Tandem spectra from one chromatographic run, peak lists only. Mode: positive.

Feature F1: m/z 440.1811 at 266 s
118.0926 44
224.1303 45
229.0026 43
232.9968 56
251.0066 42
293.0114 51
330.1721 47
349.0049 100
394.1741 55
431.1935 61

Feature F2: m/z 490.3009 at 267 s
89.0600 28
103.0744 100
103.1158 18
117.0903 21
129.0938 17
133.0825 26
147.0982 34
173.0908 19
191.1297 21
444.8594 17

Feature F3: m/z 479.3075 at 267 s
103.0748 100
117.0935 86
133.0833 75
147.1015 83
149.1267 38
161.1166 78
177.1199 53
435.4772 37
476.2772 44
477.2637 38

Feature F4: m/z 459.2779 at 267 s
85.0629 39
103.0752 62
117.0888 55
133.0886 100
147.0991 57
158.0836 39
202.1218 38
235.0808 38
297.1409 40
322.4007 43

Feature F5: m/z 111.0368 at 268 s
88.0215 100
89.9270 13
97.0312 85
109.0351 36

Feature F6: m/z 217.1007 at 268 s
101.0566 9
190.1677 8
195.8091 5
207.0544 7
215.0983 4
217.1038 100

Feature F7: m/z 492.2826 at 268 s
89.0625 25
105.0779 23
117.0548 31
192.1288 28
224.1410 31
435.8271 27
459.7991 26
490.0018 39
490.3125 44
492.2845 100

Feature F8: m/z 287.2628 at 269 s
161.0926 5
213.8825 4
226.2152 100
226.2506 4
227.2188 15
242.0821 3
260.0864 3
270.2408 20
271.1692 3
278.9160 4

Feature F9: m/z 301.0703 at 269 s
95.0849 14
123.1149 13
131.9722 17
215.0412 10
221.9210 14
252.9082 10
257.0318 12
263.9839 14
266.1483 12
301.0732 100

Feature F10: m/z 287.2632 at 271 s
161.0108 7
226.2154 100
233.0971 10
245.0688 8
249.1015 9
265.9059 10
270.2492 12
277.1425 6
278.9116 13
285.1967 10

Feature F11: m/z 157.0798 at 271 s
132.9578 15
138.9902 12
157.0824 100

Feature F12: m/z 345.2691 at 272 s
226.2148 100
227.2189 13
345.2720 53

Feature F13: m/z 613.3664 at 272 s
87.0413 22
94.0683 18
103.0759 100
117.0906 24
133.0856 32
147.1036 65
177.1149 43
202.1180 18
221.1358 18
249.1689 22

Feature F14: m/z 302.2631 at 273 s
183.1704 11
226.2164 12
234.2164 7
236.2344 15
264.2334 18
266.2454 100
267.2466 13
283.1813 7
284.2557 17
302.2661 16

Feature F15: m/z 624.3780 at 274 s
103.0737 37
162.1099 12
177.1113 15
540.9357 17
541.7230 15
585.2508 13
621.3793 13
621.9047 29
622.0289 47
624.3689 100

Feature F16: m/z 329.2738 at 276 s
84.0801 8
95.0847 2
113.0557 1
129.1007 1
130.0865 5
147.1101 3
266.2467 13
267.2506 2
283.2802 1
329.2784 100

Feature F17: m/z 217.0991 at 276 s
132.0013 55
153.0899 77
164.9423 76
199.9596 22
203.0547 100
211.0427 42
213.0072 65

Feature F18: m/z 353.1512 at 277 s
143.1069 9
175.1407 6
196.8887 8
271.0764 11
272.8871 7
306.2527 11
335.1392 7
349.2133 8
351.2162 7
353.1557 100

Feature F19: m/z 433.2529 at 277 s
131.1046 13
148.1190 10
223.1385 10
248.9957 9
250.8831 11
254.8828 9
262.2303 9
423.1862 9
431.2567 8
433.2589 100

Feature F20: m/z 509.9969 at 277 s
103.0741 60
103.0992 38
191.1320 40
321.9241 70
404.4886 41
408.2158 46
471.3619 36
480.4767 37
507.5027 100
508.0044 59

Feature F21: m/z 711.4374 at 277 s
191.1262 12
207.0463 10
263.1941 10
560.8559 12
561.1207 10
582.6714 10
618.1855 10
672.3774 10
687.7225 11
711.4407 100

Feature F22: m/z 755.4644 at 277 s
95.0825 11
265.1385 8
365.2780 23
424.9774 7
445.3600 8
490.1661 7
508.1354 8
586.2753 8
707.2167 7
755.4717 100

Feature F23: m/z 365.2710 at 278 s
126.0510 34
240.2306 30
241.2404 5
262.2117 38
263.2134 8
264.2178 4
292.2190 4
307.2695 100
308.2745 17
350.9689 5

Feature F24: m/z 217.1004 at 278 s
134.0483 87
157.0899 62
200.1231 100
215.0208 50

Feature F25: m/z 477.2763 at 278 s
117.0949 49
161.1136 41
171.1417 42
209.1339 40
239.9917 44
247.0782 42
265.0925 50
294.1859 42
474.2693 100
474.7803 60

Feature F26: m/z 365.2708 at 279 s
183.7789 11
250.2030 9
262.2138 15
282.9874 11
326.8743 10
335.1399 13
335.9911 10
336.9920 11
345.1236 10
365.2760 100

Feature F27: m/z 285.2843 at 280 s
158.9602 3
201.1137 3
202.0420 4
225.9150 4
239.1520 5
240.2300 71
241.2374 7
245.0812 12
268.2715 4
285.2881 100

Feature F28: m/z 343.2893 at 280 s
240.2296 100
241.2347 16
343.2921 22

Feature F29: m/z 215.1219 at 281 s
97.1048 11
105.0542 100
106.8948 3
123.0635 18
124.0696 9
163.0761 19

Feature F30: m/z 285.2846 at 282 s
103.1219 5
111.0815 8
220.0438 6
229.1078 7
237.0259 4
240.2310 63
241.2341 19
248.9418 4
268.9215 3
285.2873 100

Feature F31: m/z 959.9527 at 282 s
153.0856 82
207.1351 72
232.0667 87
451.7597 96
452.7492 76
600.7029 70
609.0320 100
674.5891 90
792.6396 72
944.6049 68

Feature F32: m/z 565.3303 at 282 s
103.0726 21
109.0777 7
117.0908 32
133.0887 12
147.1025 11
221.1356 10
275.1448 7
314.9977 8
563.3510 10
565.3334 100

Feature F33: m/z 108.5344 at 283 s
90.0055 62
90.9485 79
96.0081 100
97.0269 98
100.0044 30
100.0279 10

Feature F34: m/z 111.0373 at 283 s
88.0229 100
91.0253 85
97.0310 57
99.0114 99
100.0303 81

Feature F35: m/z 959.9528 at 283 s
172.1293 21
291.1510 22
559.1553 34
617.0665 24
767.6644 24
789.9667 22
832.1394 26
957.4008 27
958.3361 25
959.9659 100

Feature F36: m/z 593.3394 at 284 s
101.0591 58
103.0779 100
147.1032 54
177.1112 77
179.1222 53
180.0965 60
324.8516 84
332.8566 64
390.3446 74
586.5134 74

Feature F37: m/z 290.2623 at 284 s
154.0708 43
206.8892 29
223.1023 45
230.9289 19
242.2453 100
259.8887 42
269.9145 26
270.9488 26
272.2526 35
288.2880 100

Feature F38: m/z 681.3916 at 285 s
103.0742 100
117.0893 79
127.0743 50
133.0800 52
147.1000 67
303.1355 48
484.2692 47
577.4918 54
621.3486 45
678.4045 45

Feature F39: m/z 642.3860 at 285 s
103.0740 56
117.0903 33
129.0928 30
135.1082 26
180.0742 26
239.1353 34
269.9973 27
553.4441 26
639.3768 100
642.3925 26

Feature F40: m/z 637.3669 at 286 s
369.4453 2
440.9458 2
480.7504 2
528.7290 2
530.3036 3
531.7104 2
553.5265 2
574.7753 2
578.5334 2
637.3743 100

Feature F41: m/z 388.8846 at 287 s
230.1611 75
249.0063 78
329.2059 80
350.8683 75
355.8703 82
368.8885 97
370.8692 100
384.7484 97
387.1433 78
388.8856 100

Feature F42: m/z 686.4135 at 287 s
103.0733 33
127.0741 47
175.1321 71
177.1196 47
195.1529 39
488.1080 36
545.9734 29
635.3348 40
682.4019 29
683.3987 100

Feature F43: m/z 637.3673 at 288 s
95.0499 7
191.1267 12
237.1259 7
296.2033 8
347.1828 7
499.7500 7
561.0048 7
616.3527 7
635.3850 10
637.3763 100

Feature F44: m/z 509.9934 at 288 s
117.0870 28
329.8928 23
396.8630 19
405.7743 22
405.8714 18
420.3349 20
442.9907 17
447.7801 28
453.4652 23
507.4964 100

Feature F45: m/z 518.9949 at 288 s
117.0982 33
131.1056 32
370.8623 44
395.4771 53
462.5203 31
498.4942 63
507.4962 100
507.9992 57
516.5070 53
517.3081 36

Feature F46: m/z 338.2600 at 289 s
128.1148 93
213.8777 77
247.0974 81
269.9203 94
273.1856 85
276.8560 78
303.2561 100
313.0103 96
328.9058 90
330.9025 71

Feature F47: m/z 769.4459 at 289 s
205.0848 3
364.0760 2
401.4319 2
402.3210 2
406.8477 2
415.7226 3
439.8303 2
556.7939 2
766.4538 2
769.4553 100

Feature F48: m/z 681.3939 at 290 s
87.0439 65
183.0833 95
189.0852 65
361.1437 64
456.2372 68
463.2160 80
501.4258 66
593.7200 97
678.4047 67
679.4257 100

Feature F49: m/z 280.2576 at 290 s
95.0836 44
105.0667 36
162.1277 54
203.9139 54
242.9012 39
248.2434 100
258.2754 38
260.9173 63
262.0038 40
269.9070 59

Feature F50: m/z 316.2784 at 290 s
109.0993 3
197.1897 6
248.2318 3
250.2518 12
263.2347 3
278.2496 3
280.2632 100
281.2656 20
298.2732 18
316.2814 17

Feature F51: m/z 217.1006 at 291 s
147.9652 8
157.0847 6
159.9184 11
160.0642 13
161.9582 3
174.9720 7
198.9273 6
217.1027 100

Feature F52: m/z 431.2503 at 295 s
133.0647 100
193.1411 12
253.1587 11
253.7989 15
297.1308 41
368.8691 13
372.4218 13
399.3365 10
409.8784 14
424.3327 11

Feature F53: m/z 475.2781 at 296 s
89.0615 60
103.0784 75
117.0903 100
133.0842 52
165.1113 69
177.1086 90
297.1909 49
338.1852 48
391.2309 55
473.7289 59

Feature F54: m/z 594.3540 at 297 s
117.0893 94
162.1192 67
228.0775 78
386.4437 67
424.2479 61
489.1774 67
498.1434 82
501.7292 73
591.3594 100
592.6933 64

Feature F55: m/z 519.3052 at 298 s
101.0592 5
168.9824 5
179.1195 5
339.9761 4
341.9147 4
423.2357 4
498.4838 7
498.9969 5
507.4857 6
519.3109 100

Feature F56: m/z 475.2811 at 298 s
133.0900 40
147.1007 31
182.9413 35
265.1452 33
351.8383 30
366.9182 32
371.2163 27
402.7875 33
427.7884 29
475.2792 100

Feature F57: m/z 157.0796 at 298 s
98.1016 19
100.0808 6
102.9700 31
124.9742 22
157.0811 100

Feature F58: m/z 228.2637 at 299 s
228.2672 100

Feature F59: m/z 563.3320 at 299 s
171.1375 7
173.0926 6
350.9020 6
352.4007 6
355.7951 6
387.9543 7
390.3981 7
457.7104 7
560.3333 7
563.3384 100

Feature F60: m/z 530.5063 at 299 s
155.1067 46
264.8448 49
272.9230 49
359.8638 45
498.4937 43
507.4965 77
511.9542 46
514.8637 49
520.0169 54
528.3084 100

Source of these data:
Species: Homo sapiens
MS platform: maXis
Clinical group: healthy
Method: C18 reverse phase, ESI positive, maXis
Extract: ethanol-water 1:1
Material: facial skin swab
Study: Shiseido skin samples
